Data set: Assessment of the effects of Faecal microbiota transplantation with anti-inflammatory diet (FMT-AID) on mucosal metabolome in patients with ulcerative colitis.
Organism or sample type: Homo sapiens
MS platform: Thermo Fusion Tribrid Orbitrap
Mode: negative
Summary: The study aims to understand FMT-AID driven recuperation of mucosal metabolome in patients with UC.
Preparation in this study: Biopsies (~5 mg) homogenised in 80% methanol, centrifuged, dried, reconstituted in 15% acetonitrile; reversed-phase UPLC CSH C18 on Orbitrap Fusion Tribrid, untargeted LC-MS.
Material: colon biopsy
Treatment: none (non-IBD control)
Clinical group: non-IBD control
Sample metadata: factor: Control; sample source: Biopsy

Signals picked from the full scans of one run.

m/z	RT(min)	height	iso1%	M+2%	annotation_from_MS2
112.985	0.11	8.8e5	-	-
91.003	0.23	5.1e6	-	-
116.928	0.26	1.8e6	-	-
173.926	0.26	1.3e5	-	-
207.931	0.35	5.9e5	-	-
114.934	0.35	1.0e5	-	-
91.003	0.38	5.0e6	-	-
116.928	0.41	1.8e6	-	-
117.928	0.41	2.1e5	-	-
160.935	0.41	1.2e5	-	-
100.933	0.44	2.2e5	-	-
144.923	0.44	2.0e5	-	-
115.921	0.47	2.3e5	-	-
174.956	0.49	2.1e6	3	-
288.937	0.49	1.3e6	-	-
75.009	0.49	6.2e5	-	-
402.917	0.49	3.9e5	-	-
386.939	0.49	3.3e5	-	-
275.906	0.49	2.1e5	-	-
304.914	0.49	1.7e5	-	-
210.940	0.49	1.7e5	-	-
132.923	0.49	1.3e5	-	-
158.978	0.52	5.4e6	3	14
272.959	0.52	3.5e6	-	-
159.979	0.52	6.7e5	11	-
130.983	0.52	5.4e5	12	13
178.978	0.52	1.6e5	-	-
128.959	0.52	1.2e5	-	-
226.966	0.55	1.9e6	2	14
294.954	0.55	9.3e5	-	-
378.915	0.55	8.8e5	-	-
362.941	0.55	7.3e5	-	-
310.927	0.55	4.8e5	-	-
242.944	0.55	4.3e5	-	-
227.967	0.55	2.3e5	18	-
128.959	0.58	3.4e6	-	-
264.935	0.58	2.8e6	-	-
248.961	0.58	2.7e6	-	-
180.973	0.58	1.6e6	-	-
142.996	0.58	1.7e5	-	-
366.868	0.58	1.5e5	-	-
130.957	0.61	3.6e5	-	-
241.092	0.61	3.2e5	-	-	C7H14N4NaO4-
113.989	0.61	3.0e5	-	-
257.065	0.61	1.4e5	-	-
225.062	0.64	1.9e7	8	2
154.062	0.64	1.0e6	-	-	histidine, C6H9N3O2 [M-H]-
284.099	0.64	9.2e5	-	-
173.104	0.64	8.2e5	-	-	C6H13N4O2-
228.064	0.67	3.0e6	6	-
118.051	0.67	2.5e6	-	-	C4H9NO3 [M-H]-
214.049	0.67	2.2e6	5	-
179.056	0.67	1.8e6	7	-
302.101	0.67	9.2e5	11	-	C9H21NO8P-
168.043	0.67	8.8e5	-	-	C4H11NO4P-
131.046	0.67	7.5e5	-	-
307.073	0.67	5.4e5	-	-
320.075	0.67	5.0e5	-	-
323.078	0.67	3.9e5	-	-
304.071	0.67	3.9e5	-	-
146.065	0.67	3.6e5	-	-
144.047	0.67	3.1e5	-	-
74.025	0.67	2.2e5	-	-
281.031	0.67	2.2e5	-	-
265.027	0.67	2.1e5	-	-
381.110	0.67	1.9e5	-	-
79.957	0.67	1.6e5	-	-
164.957	0.67	1.4e5	-	-
114.020	0.67	1.0e5	-	-
146.046	0.70	5.7e7	5	1	C5H8NO4-
124.007	0.70	1.1e7	3	6	C2H7NO3S [M-H]-
96.969	0.70	4.1e6	-	-
105.017	0.70	4.1e6	3	13
128.035	0.70	3.3e6	-	-
177.019	0.70	3.3e6	-	-
174.024	0.70	2.6e6	20	91
205.052	0.70	2.3e6	-	-
336.077	0.70	2.0e6	-	-
104.021	0.70	1.9e6	-	-
102.056	0.70	1.5e6	-	-
380.084	0.70	1.2e6	-	-
367.105	0.70	1.2e6	-	-
249.059	0.70	9.3e5	-	-
173.028	0.70	8.9e5	-	-
249.021	0.70	7.8e5	-	-
202.079	0.70	5.9e5	20	-
133.033	0.70	5.7e5	-	-
379.088	0.70	5.6e5	-	-
174.088	0.70	4.8e5	-	-
319.062	0.70	4.6e5	-	-
248.062	0.70	4.2e5	-	-
318.066	0.70	4.2e5	-	-
192.035	0.70	3.6e5	-	-
424.091	0.70	3.2e5	-	-
217.049	0.70	3.2e5	-	-
289.116	0.70	3.1e5	-	-
362.073	0.70	3.0e5	-	-
220.034	0.70	2.8e5	-	-
363.069	0.70	2.5e5	-	-
294.070	0.70	2.4e5	-	-
149.024	0.70	2.2e5	-	-
189.019	0.70	2.1e5	-	-
353.091	0.70	2.0e5	-	-
188.023	0.70	2.0e5	-	-
115.004	0.70	2.0e5	-	-
147.043	0.70	1.9e5	-	-
407.077	0.70	1.8e5	-	-
179.015	0.70	1.8e5	-	-
131.082	0.70	1.7e5	-	-
361.076	0.70	1.5e5	-	-
242.080	0.70	1.4e5	-	-
113.024	0.70	1.4e5	-	-
143.035	0.70	1.2e5	-	-
119.035	0.70	1.2e5	-	-
230.051	0.70	1.1e5	-	-
125.007	0.70	1.1e5	-	-
215.033	0.73	7.1e6	22	33	C5H12O7P-
140.976	0.73	2.0e6	-	-
140.994	0.73	1.6e6	14	33
254.987	0.73	1.5e6	-	-
253.991	0.73	1.5e6	-	-
285.019	0.73	1.3e6	-	-
166.973	0.73	1.3e6	-	-
78.959	0.73	1.1e6	-	-
96.960	0.73	8.3e5	-	-
160.935	0.73	7.6e5	-	-
139.997	0.73	7.1e5	-	-
277.033	0.73	7.0e5	-	-	C6H14O10P-
204.055	0.73	6.8e5	-	-
221.984	0.73	6.3e5	-	-
241.029	0.73	6.0e5	-	-
237.989	0.73	5.8e5	-	-
280.036	0.73	4.7e5	-	-
217.016	0.73	3.7e5	-	-
124.982	0.73	3.7e5	-	-
354.073	0.73	2.0e5	-	-
317.069	0.73	1.7e5	-	-
193.035	0.73	1.7e5	-	-
159.939	0.73	1.7e5	-	-
243.039	0.73	1.6e5	-	-
290.946	0.73	1.6e5	-	-
272.065	0.73	1.5e5	-	-
323.041	0.73	1.4e5	-	-
322.044	0.73	1.2e5	-	-
275.055	0.73	1.2e5	-	-
274.058	0.73	1.1e5	-	-
204.942	0.73	1.1e5	-	-
279.034	0.73	1.1e5	-	-
194.985	0.73	1.0e5	-	-
129.019	0.76	1.0e6	5	37	C5H5O4-
387.115	0.76	9.0e5	13	-
244.023	0.76	8.4e5	-	-	C5H11NO8P-
165.040	0.76	4.0e5	-	-
195.051	0.76	3.4e5	-	-
341.109	0.76	2.8e5	-	-
161.044	0.76	2.6e5	-	-
447.072	0.76	2.1e5	-	-
161.045	0.76	2.0e5	-	-
309.064	0.76	1.7e5	-	-
230.007	0.76	1.4e5	-	-
96.987	0.76	1.3e5	-	-
111.009	0.76	1.2e5	-	-
312.026	0.76	1.2e5	-	-
197.808	0.79	8.2e6	4	78
377.086	0.79	3.6e6	13	32
439.086	0.79	2.2e6	12	-	C12H24O15P-
191.020	0.79	1.9e6	7	2	C6H7O7-
147.030	0.79	1.6e6	6	-	C5H7O5-
176.936	0.79	1.5e6	-	-
130.062	0.79	1.0e6	-	-
135.030	0.79	7.7e5	-	-
88.040	0.79	6.7e5	-	-
256.060	0.79	6.2e5	-	-
267.072	0.79	4.9e5	11	-
166.039	0.79	4.2e5	-	-
445.053	0.79	3.4e5	-	-
185.022	0.79	2.5e5	-	-
423.092	0.79	2.1e5	-	-
258.057	0.79	2.0e5	-	-
168.036	0.79	1.4e5	-	-
220.943	0.79	1.2e5	-	-
260.089	0.79	1.0e5	-	-
195.811	0.82	1.1e7	-	-
96.970	0.82	8.3e6	-	-	H2O4P-
160.842	0.82	8.6e5	-	-
162.839	0.82	8.1e5	-	-
193.816	0.82	6.3e5	-	-
537.063	0.82	3.3e5	12	-
164.836	0.82	2.6e5	-	-
196.811	0.82	2.3e5	25	-
172.843	0.82	1.7e5	-	-
318.060	0.82	1.7e5	-	-
174.840	0.82	1.6e5	-	-
333.059	0.82	1.4e5	-	-
203.799	0.82	1.1e5	-	-
398.886	0.82	1.1e5	-	-
260.026	0.82	1.0e5	-	-
171.043	0.85	4.0e6	6	34
539.139	0.85	1.8e6	19	26
601.139	0.85	1.7e6	19	6
